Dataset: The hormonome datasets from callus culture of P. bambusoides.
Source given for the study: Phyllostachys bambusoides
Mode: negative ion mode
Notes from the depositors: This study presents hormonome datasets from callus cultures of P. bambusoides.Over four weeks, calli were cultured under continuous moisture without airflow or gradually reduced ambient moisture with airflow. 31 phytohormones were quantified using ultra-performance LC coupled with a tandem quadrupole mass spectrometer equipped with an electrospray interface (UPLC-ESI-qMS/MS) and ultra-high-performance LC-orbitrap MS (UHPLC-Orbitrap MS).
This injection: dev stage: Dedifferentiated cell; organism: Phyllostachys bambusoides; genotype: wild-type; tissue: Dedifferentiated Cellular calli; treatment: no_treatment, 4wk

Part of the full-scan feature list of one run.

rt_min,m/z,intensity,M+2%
15.74,208.985,2.1e3,-
15.75,214.003,1.9e3,-
15.75,209.057,1.5e3,-
15.75,209.021,1.0e3,-
15.76,209.013,1.0e3,-
15.77,209.155,1.2e3,-
15.82,214.063,1.7e3,-
15.88,209.020,7.2e2,-
15.89,214.072,1.1e3,-
15.90,209.013,1.2e3,-
15.92,214.080,8.6e2,-
15.93,209.101,9.1e4,-
15.93,214.036,1.2e3,-
15.97,214.182,1.2e3,-
15.99,209.155,9.7e2,-
15.99,214.153,1.2e3,-
16.01,209.057,1.7e3,-
16.02,208.984,1.7e3,-
16.05,209.155,1.0e3,-
16.06,214.072,1.1e3,-
16.06,213.952,9.3e2,-
16.10,209.072,4.6e3,-
16.13,209.082,5.1e5,-
16.14,209.101,1.6e5,-
16.19,214.063,1.6e3,-
16.20,209.155,1.2e3,-
16.21,208.984,1.8e3,-
16.24,214.072,1.5e3,-
16.25,214.153,1.5e3,-
16.25,214.036,8.6e2,-
16.33,209.155,1.0e3,-
16.35,214.003,2.0e3,-
16.38,214.072,1.3e3,-
16.42,214.088,1.2e3,-
16.46,214.145,8.5e4,-
16.51,209.013,1.3e3,-
16.55,214.072,1.5e3,-
16.57,214.080,1.1e3,-
16.58,214.153,1.5e3,-
16.59,209.155,1.1e3,-
16.66,214.072,1.3e3,-
16.67,209.057,2.0e3,-
16.69,209.013,9.3e2,-
16.70,209.046,6.8e3,-
16.72,214.153,3.0e3,-
16.73,214.080,1.3e3,-
16.77,213.952,8.9e2,-
16.78,214.003,2.1e3,-
16.83,208.985,1.6e3,-
16.85,209.155,2.1e3,-
16.86,209.101,1.1e3,-
16.87,209.014,9.4e2,-
16.89,209.057,1.5e3,-
16.91,214.072,1.4e3,-
16.93,209.021,9.3e2,-
16.93,213.952,9.9e2,-
16.95,214.063,1.4e3,-
16.97,208.940,4.4e3,-
17.04,331.192,3.8e3,-
17.05,331.071,3.4e3,-
17.05,333.100,1.1e3,-
17.06,331.119,1.9e4,-
17.07,333.111,1.3e3,-
17.11,331.187,1.9e3,-
17.14,333.183,2.2e3,-
17.15,333.120,4.3e3,-
17.16,333.208,2.6e3,-
17.18,333.182,1.6e3,-
17.21,330.984,2.2e3,-
17.22,333.022,1.3e3,-
17.23,333.111,1.6e3,-
17.25,331.119,4.2e4,-
17.27,331.249,2.5e4,-
17.29,333.023,1.8e3,-
17.29,330.984,1.7e3,-
17.30,333.208,1.5e3,-
17.35,333.111,1.6e3,-
17.38,331.219,8.3e3,-
17.39,331.104,6.0e3,-
17.41,331.156,9.2e3,-
17.44,333.183,1.5e3,-
17.46,333.031,8.0e3,-
17.48,333.100,2.2e3,-
17.50,333.245,2.6e4,-
17.51,331.240,3.5e6,-
17.55,331.104,6.7e3,-
17.57,333.192,3.3e4,-
17.61,331.192,1.1e4,-
17.63,333.147,2.5e3,-
17.65,333.099,2.1e3,-
17.68,333.023,1.6e3,-
17.69,331.240,2.0e6,-
17.69,333.245,1.7e4,-
17.72,331.000,1.4e4,-
17.74,333.156,5.5e3,-
17.78,333.229,2.6e3,-
17.78,333.111,1.5e3,-
17.79,333.208,1.3e3,-
17.83,331.192,2.1e3,-
17.85,331.260,5.4e3,-
17.91,331.177,8.0e4,-
17.94,331.203,2.6e3,-
17.99,331.192,3.2e3,-
18.00,330.983,1.9e3,-
18.00,331.095,1.4e3,-
18.01,333.168,2.6e6,-
18.08,331.192,2.7e3,-
18.13,333.284,2.6e3,-
18.14,331.015,1.1e3,-
18.14,333.075,3.1e3,-
18.16,331.204,1.7e3,-
18.19,331.249,4.4e4,-
18.19,331.140,1.1e4,-
18.20,330.984,2.1e3,-
18.23,331.167,2.1e3,-
18.24,333.182,1.9e3,-
18.25,333.049,1.9e3,-
18.26,331.177,5.3e4,-
18.29,333.075,3.6e3,-
18.34,331.155,1.5e4,-
18.34,333.111,1.9e3,-
18.35,333.120,4.3e3,-
18.35,333.208,1.5e3,-
18.37,333.147,1.5e3,-
18.41,333.229,5.0e3,-
18.42,331.203,2.4e3,-
18.43,333.120,4.0e3,-
18.45,331.192,2.1e3,-
18.47,331.167,2.6e3,-
18.53,328.120,3.0e3,-
18.55,322.070,3.5e3,-
18.60,328.195,1.0e3,-
18.61,328.104,9.5e2,-
18.63,322.138,1.3e3,-
18.67,328.177,7.1e3,-
18.74,328.222,6.7e5,-
18.77,328.241,4.2e3,-
18.81,328.149,1.2e3,-
18.82,328.139,9.4e3,-
18.83,328.118,2.6e3,-
18.93,322.152,1.3e3,-
19.04,328.149,3.8e3,-
19.05,322.203,8.1e3,-
19.10,328.249,3.1e3,-
19.14,322.130,1.2e4,-
19.14,322.094,2.8e3,-
19.16,328.120,2.1e3,-
19.28,328.149,1.6e3,-
19.29,328.248,1.6e3,-
19.29,328.118,1.5e3,-
19.30,328.139,5.0e3,-
19.32,322.175,1.3e4,-
19.36,328.148,1.5e3,-
19.41,322.211,1.8e3,-
19.44,328.177,3.2e3,-
19.45,328.168,1.4e3,-
19.48,322.130,3.4e4,-
19.52,328.249,1.1e4,-
19.52,322.166,1.1e4,-
19.52,322.116,1.5e3,-
19.55,328.223,5.0e6,-
19.60,322.203,3.2e4,-
19.66,322.188,1.2e3,-
19.66,328.140,3.7e3,-
19.75,328.177,3.2e3,-
19.82,328.249,2.3e3,-
19.87,322.094,1.4e3,-
19.91,322.130,4.3e3,-
19.96,322.211,4.9e3,-
19.97,322.166,1.9e3,-
20.02,328.149,2.6e3,-
20.03,328.177,1.5e3,-
20.06,322.136,2.3e4,-
20.29,322.212,1.9e3,-
20.42,322.212,1.7e3,-
